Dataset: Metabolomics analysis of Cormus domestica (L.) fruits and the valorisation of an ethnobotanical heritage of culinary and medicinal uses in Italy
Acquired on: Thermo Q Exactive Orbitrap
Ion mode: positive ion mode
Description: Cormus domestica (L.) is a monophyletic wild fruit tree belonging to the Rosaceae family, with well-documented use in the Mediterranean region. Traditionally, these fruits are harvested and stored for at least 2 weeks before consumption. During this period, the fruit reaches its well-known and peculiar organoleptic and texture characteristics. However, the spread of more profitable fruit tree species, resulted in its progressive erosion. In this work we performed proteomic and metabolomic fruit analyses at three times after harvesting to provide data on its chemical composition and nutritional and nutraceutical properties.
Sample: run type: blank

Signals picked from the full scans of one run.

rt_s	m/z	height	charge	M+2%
30	144.1381	4.3e5	-	-
30	196.1330	4.1e5	-	-
30	152.0704	3.8e5	-	-
30	240.1803	3.4e5	-	-
30	223.9795	3.0e5	-	-
30	157.0106	2.9e5	-	-
30	131.0701	2.8e5	-	-
30	169.0464	2.6e5	-	-
30	136.0756	2.6e5	-	-
30	127.9792	1.5e6	-	-
30	166.1225	6.2e5	-	-
30	100.1119	3.7e5	-	-
30	156.1381	3.7e5	-	-
30	205.0030	3.4e5	-	-
30	214.9879	2.8e5	-	-
30	119.9867	2.7e5	-	-
30	89.0596	9.0e5	-	-
30	208.1330	8.3e5	-	-
30	157.0832	7.9e5	-	-
30	191.0225	7.1e5	-	-
30	205.9873	5.9e5	-	-
30	180.1017	3.5e5	-	-
30	231.0836	3.5e5	-	-
31	173.9846	2.1e6	-	-
31	107.0701	1.8e6	-	-
31	136.9894	1.7e6	-	-
31	152.1279	5.9e5	-	-
31	151.0050	5.2e5	-	-
31	158.0123	4.3e5	-	-
31	196.1541	3.8e5	-	-
31	130.0498	3.6e5	-	-
31	126.9813	6.4e5	-	-
31	125.9861	1.1e6	-	-
31	171.0332	7.6e5	-	-
31	172.0324	7.2e5	-	-
31	163.9873	2.5e5	-	-
33	114.9639	4.1e5	-	-
34	141.0024	3.4e5	-	-
34	112.9657	6.8e5	-	-
34	157.9633	5.2e5	-	-
34	146.9802	5.1e5	-	-
36	153.0545	3.6e5	-	-
38	143.0337	1.2e6	-	-
38	170.9969	2.5e5	-	-
38	167.9714	1.1e6	-	-
39	172.9922	2.0e6	-	-
39	153.0545	3.4e5	-	-
39	152.9691	4.5e5	-	-
39	108.9581	3.5e5	-	-
40	136.9530	9.9e5	-	-
40	118.9425	9.8e5	-	-
40	166.9845	3.8e5	-	-
40	186.0117	2.5e5	-	-
41	191.9716	1.8e6	-	-
41	177.9558	1.1e6	-	-
41	178.9635	4.6e5	-	-
41	185.0126	2.9e5	-	-
41	187.0079	2.3e6	-	-
41	177.9921	2.2e6	-	-
41	148.9757	1.1e6	-	-
41	135.0231	4.5e5	-	-
42	163.0180	9.6e5	-	-
42	201.0235	7.6e5	-	-
42	75.0440	5.8e5	-	-
42	146.9738	3.8e5	-	-
43	152.0471	1.2e6	-	-
43	186.9925	8.0e5	-	-
43	200.9722	5.4e5	-	-
43	168.9973	5.1e5	-	-
43	155.9741	5.0e5	-	-
44	154.0442	4.3e5	-	-
45	143.9966	5.2e5	-	-
46	182.9849	4.7e5	-	-
46	128.9506	4.1e5	-	-
46	153.0545	3.9e5	-	-
47	148.9756	1.0e6	-	-
48	153.0544	3.4e5	-	-
49	182.0289	1.5e6	-	-
49	126.9714	2.5e5	-	-
50	153.0545	3.4e5	-	-
51	148.9756	1.1e6	-	-
51	152.1280	2.6e5	-	-
52	436.3419	4.7e5	-	-
52	153.0545	3.6e5	-	-
53	114.9714	4.3e5	-	-
55	161.9694	1.6e6	-	-
56	148.9757	1.2e6	-	-
59	153.0545	3.8e5	-	-
60	148.9757	1.1e6	-	-
61	143.0337	1.1e6	-	-
61	153.0545	3.3e5	-	-
64	143.0337	1.1e6	-	-
66	148.9757	1.1e6	-	-
66	143.0337	1.1e6	-	-
66	153.0546	3.2e5	-	-
68	143.0338	1.1e6	-	-
68	146.9441	2.7e5	-	-
69	153.0545	3.5e5	-	-
72	143.0337	1.1e6	-	-
73	148.9757	1.1e6	-	-
74	153.0545	3.7e5	-	-
80	99.0440	1.5e6	-	-
80	153.0545	3.6e5	-	-
83	143.0338	1.1e6	-	-
83	148.9757	1.2e6	-	-
85	130.9817	5.0e5	-	-
85	153.0545	3.5e5	-	-
87	153.0545	3.7e5	-	-
87	143.0338	1.1e6	-	-
87	105.0032	9.7e5	-	-
92	227.9381	3.4e5	-	-
95	153.0545	3.6e5	-	-
95	143.0337	1.1e6	-	-
96	148.9757	1.2e6	-	-
97	143.0337	1.1e6	-	-
97	153.0544	3.8e5	-	-
103	143.0337	1.1e6	-	-
104	153.0545	3.6e5	-	-
105	118.9673	4.1e5	-	-
106	143.0337	1.1e6	-	-
106	153.0545	3.8e5	-	-
107	139.0388	4.9e5	-	-
108	143.0337	1.1e6	-	-
108	153.0545	3.2e5	-	-
109	143.0337	1.1e6	-	-
111	143.0337	1.0e6	-	-
111	147.9655	2.6e5	-	-
112	153.0544	3.5e5	-	-
113	116.9718	1.1e6	-	-
115	143.0337	1.1e6	-	-
115	153.0546	3.7e5	-	-
118	132.9981	2.5e5	-	-
119	126.9367	3.7e5	-	-
119	143.0337	1.1e6	-	-
124	143.0337	1.1e6	-	-
125	148.9757	1.2e6	-	-
127	121.9660	1.6e6	-	-
131	143.0337	1.1e6	-	-
131	135.9452	3.4e5	-	-
133	148.9757	1.1e6	-	-
133	153.0546	3.6e5	-	-
134	99.0803	9.8e5	-	-
136	148.9757	1.2e6	-	-
138	148.9757	1.1e6	-	-
141	143.0337	1.2e6	-	-
144	143.0338	1.0e6	-	-
145	139.0388	4.2e5	-	-
146	148.9757	1.1e6	-	-
150	143.0337	9.6e5	-	-
152	124.0967	3.9e5	-	-
155	148.9757	1.0e6	-	-
156	194.1175	1.6e6	-	-
158	178.1225	1.0e6	-	-
158	143.0337	1.0e6	-	-
159	143.0337	9.8e5	-	-
163	148.9756	8.4e5	-	-
164	143.0337	9.9e5	-	-
166	143.0337	1.0e6	-	-
171	148.9757	9.1e5	-	-
172	143.0337	1.0e6	-	-
172	123.0996	5.4e5	-	-
172	166.1225	2.4e5	-	-
175	148.9757	7.9e5	-	-
176	143.0337	9.1e5	-	-
177	148.9757	8.7e5	-	-
180	143.0337	9.3e5	-	-
180	100.1120	3.0e5	-	-
182	143.0337	9.4e5	-	-
182	148.9757	8.1e5	-	-
182	146.1538	4.5e5	-	-
186	139.0388	3.7e5	-	-
188	143.0337	8.5e5	-	-
188	139.0388	3.4e5	-	-
189	148.9757	7.5e5	-	-
190	143.0337	8.9e5	-	-
191	139.0387	3.2e5	-	-
192	231.0837	3.5e5	-	-
193	113.0596	7.2e5	-	-
193	217.1043	7.9e5	-	-
193	148.9757	6.9e5	-	-
194	143.0337	9.3e5	-	-
195	136.1120	9.2e5	-	-
197	136.0756	2.5e5	-	-
198	135.1014	3.6e5	-	-
198	157.0833	2.1e6	1	-
199	156.0420	6.3e5	-	-
199	143.0337	8.3e5	-	-
200	148.9757	6.8e5	-	-
200	180.1019	2.6e5	-	-
200	139.0388	3.3e5	-	-
201	173.9847	2.0e6	-	-
201	125.9861	1.0e6	-	-
201	143.0337	7.7e5	-	-
203	148.9757	6.2e5	-	-
205	148.9756	7.1e5	-	-
205	139.0387	3.4e5	-	-
206	143.0337	9.0e5	-	-
207	148.9757	6.6e5	-	-
207	125.9861	9.7e5	-	-
208	275.1100	2.8e5	-	-
209	173.9847	2.1e6	-	-
211	153.0520	4.4e5	-	-
211	157.0495	2.9e5	-	-
213	143.0337	8.9e5	-	-
213	261.1307	6.5e5	-	-
213	239.1487	3.9e5	-	-
213	284.2067	2.6e5	-	-
214	125.9861	9.5e5	-	-
214	143.0337	9.2e5	-	-
214	173.9847	2.2e6	-	-
214	243.0474	3.0e5	-	-
215	139.0389	3.4e5	-	-
215	125.9861	9.4e5	-	-
215	157.0495	2.5e5	-	-
217	125.9861	9.9e5	-	-
218	275.1100	3.6e5	-	-
218	199.0575	4.8e5	-	-
220	174.1487	2.9e5	-	-
220	289.0893	2.7e5	-	-
220	143.0337	7.9e5	-	-
221	148.9757	5.7e5	-	-
221	173.9847	2.0e6	-	-
222	143.0336	8.4e5	-	-
223	214.1799	2.7e5	-	-
223	127.0752	5.3e5	-	-
224	143.0337	8.2e5	-	-
226	173.9848	2.1e6	-	-
227	143.0337	8.6e5	-	-
228	114.0913	2.1e6	1	-
228	136.0732	4.3e5	-	-
229	148.9758	5.5e5	-	-
230	143.0337	8.2e5	-	-
231	131.1623	2.1e6	-	-
231	125.9861	1.1e6	-	-
231	174.0287	6.2e5	-	-
233	102.9702	2.3e6	-	-
234	201.1092	2.7e5	-	-
234	169.0465	3.1e5	-	-
235	143.0336	7.5e5	-	-
237	314.1808	3.5e5	-	-
237	125.9861	1.1e6	-	-
237	319.1362	6.7e5	-	-
237	328.1601	4.3e5	-	-
237	300.2016	4.3e5	-	-
238	156.1018	5.3e5	-	-
238	188.1280	2.9e5	-	-
238	283.1750	2.8e5	-	-
238	143.0337	8.0e5	-	-
238	196.0942	7.5e5	-	-
238	128.1069	2.6e5	-	-
238	174.1123	4.9e5	-	-
239	173.9847	2.2e6	-	-
239	164.1199	2.5e5	-	-
240	225.0730	3.0e5	-	-
240	143.0337	8.0e5	-	-
240	143.0702	3.1e5	-	-
241	102.9701	2.2e6	-	-
241	156.0807	9.1e5	-	-
242	319.1362	7.2e5	-	-
243	305.1570	8.0e5	-	-
243	167.0674	4.7e5	-	-
243	333.1154	7.9e5	-	-
243	173.9847	2.1e6	-	-
243	328.1600	4.2e5	-	-
244	125.0596	4.7e5	-	-
244	154.9555	3.0e5	-	-
245	125.9861	1.1e6	-	-
245	102.9701	2.2e6	-	-
246	173.9847	2.2e6	-	-
247	182.1149	7.3e5	-	-
248	160.1331	3.2e5	-	-
248	102.9702	2.0e6	-	-
249	141.9585	2.4e6	-	-
249	145.0494	2.2e6	-	-
251	102.9702	2.1e6	-	-
252	125.9861	1.1e6	-	-
253	173.9847	2.2e6	-	-
254	125.9861	1.1e6	-	-
254	191.0676	6.0e5	-	-
254	273.0943	3.4e5	-	-
255	169.0859	8.9e5	-	-
255	143.0337	8.1e5	-	-
256	173.9847	2.1e6	-	-
256	149.1171	3.3e5	-	-
257	216.1593	4.2e5	-	-
257	111.0804	7.8e5	-	-
257	153.0909	6.5e5	-	-
258	143.0337	7.5e5	-	-
258	173.9847	2.4e6	-	-
259	208.1694	2.6e5	-	-
259	102.9702	2.0e6	-	-
261	377.1416	1.3e6	1	-
261	349.1832	1.2e6	1	-
261	344.2278	9.9e5	1	-
261	363.1624	9.8e5	1	-
261	211.0938	7.1e5	-	-
261	119.9867	4.3e5	-	-
261	327.2012	3.2e5	-	-
261	193.0833	1.2e6	-	-
261	372.1863	9.9e5	1	-
261	358.2071	7.0e5	-	-
261	155.0702	3.6e5	-	-
262	143.0337	7.4e5	-	-
262	171.0988	2.1e6	1	-
263	88.9682	2.5e5	-	-
263	127.0752	6.8e5	-	-
264	102.9702	2.0e6	-	-
264	168.0078	3.0e5	-	-
264	125.9861	1.2e6	-	-
266	173.9848	2.3e6	-	-
266	205.0833	5.0e5	-	-
266	172.1694	5.8e5	-	-
266	256.1905	3.0e5	-	-
267	228.1593	3.7e5	-	-
269	241.1043	2.6e5	-	-
270	128.1069	3.8e5	-	-
271	150.1276	5.6e5	-	-
272	183.1017	8.4e5	-	-
272	165.0912	4.6e5	-	-
273	195.0988	6.8e5	-	-
273	232.1906	3.7e5	-	-
274	176.1432	2.6e5	-	-
275	155.0676	2.5e5	-	-
275	185.1172	1.5e6	-	-
275	125.9861	1.2e6	-	-
276	317.1207	3.6e5	-	-
276	173.9848	2.4e6	-	-
276	167.1066	1.7e6	-	-
276	139.1116	1.2e6	1	-
276	121.1011	7.3e5	-	-
276	225.0885	5.8e5	-	-
276	223.0728	3.5e5	-	-
277	230.1750	7.9e5	-	-
277	214.1800	7.4e5	-	-
277	152.1150	2.9e5	-	-
278	133.1011	5.7e5	-	-
278	199.0939	3.5e5	-	-
278	144.9820	3.3e5	-	-
279	124.1201	8.9e5	-	-
279	105.0698	2.7e5	-	-
279	271.0853	2.5e5	-	-
279	151.1116	2.4e6	-	-
280	170.1255	3.4e5	-	-
280	388.2539	1.8e6	1	-
280	393.2093	1.8e6	1	-
280	407.1886	1.6e6	1	-
280	402.2332	1.4e6	1	-
280	143.0337	7.6e5	-	-
280	238.2011	4.4e5	-	-
280	371.2274	4.3e5	-	-
280	164.1433	3.4e5	-	-
280	385.2067	3.2e5	-	-
280	430.2644	3.1e5	-	-
280	416.2852	2.7e5	-	-
280	429.1707	2.7e5	-	-
281	421.1678	1.8e6	1	-
281	193.1434	3.8e5	-	-
281	416.2124	1.6e6	1	-
281	399.1859	3.8e5	-	-
281	173.9847	2.3e6	-	-
282	194.0074	2.6e5	-	-
283	130.0555	3.8e5	-	-
283	272.1855	2.7e5	-	-
284	173.9847	2.3e6	-	-
284	271.1151	2.6e5	-	-
284	144.9818	3.2e5	-	-
287	221.0782	3.5e5	-	-
287	244.1542	3.0e5	-	-
287	139.0752	1.0e6	-	-
287	171.1017	3.4e5	-	-
288	334.2221	2.5e5	-	-
288	125.9861	1.3e6	-	-
288	243.1201	4.5e5	-	-
288	181.0831	1.1e6	-	-
289	111.0231	3.5e5	-	-
290	217.1066	5.3e5	-	-
290	144.9817	2.6e5	-	-
291	141.9585	2.3e6	-	-
291	235.0939	3.0e5	-	-
291	255.1200	2.7e5	-	-
293	144.9816	2.8e5	-	-
293	246.1332	2.9e5	-	-
294	251.0888	5.4e5	-	-
294	274.1648	4.9e5	-	-
294	262.1648	4.2e5	-	-
294	274.2012	3.0e5	-	-
295	111.0231	3.4e5	-	-
295	211.1328	2.6e5	-	-
296	437.2356	1.4e6	1	-
296	415.2537	4.1e5	-	-
296	432.2802	1.7e6	1	-
296	451.2148	1.3e6	1	-
296	429.2321	2.9e5	-	-
296	446.2594	1.2e6	1	-
297	465.1942	1.9e6	1	-
297	460.2387	1.5e6	1	-
297	443.2121	3.7e5	-	-
297	239.0888	1.8e6	-	-
297	361.1468	3.7e5	-	-
297	487.1763	2.7e5	-	-
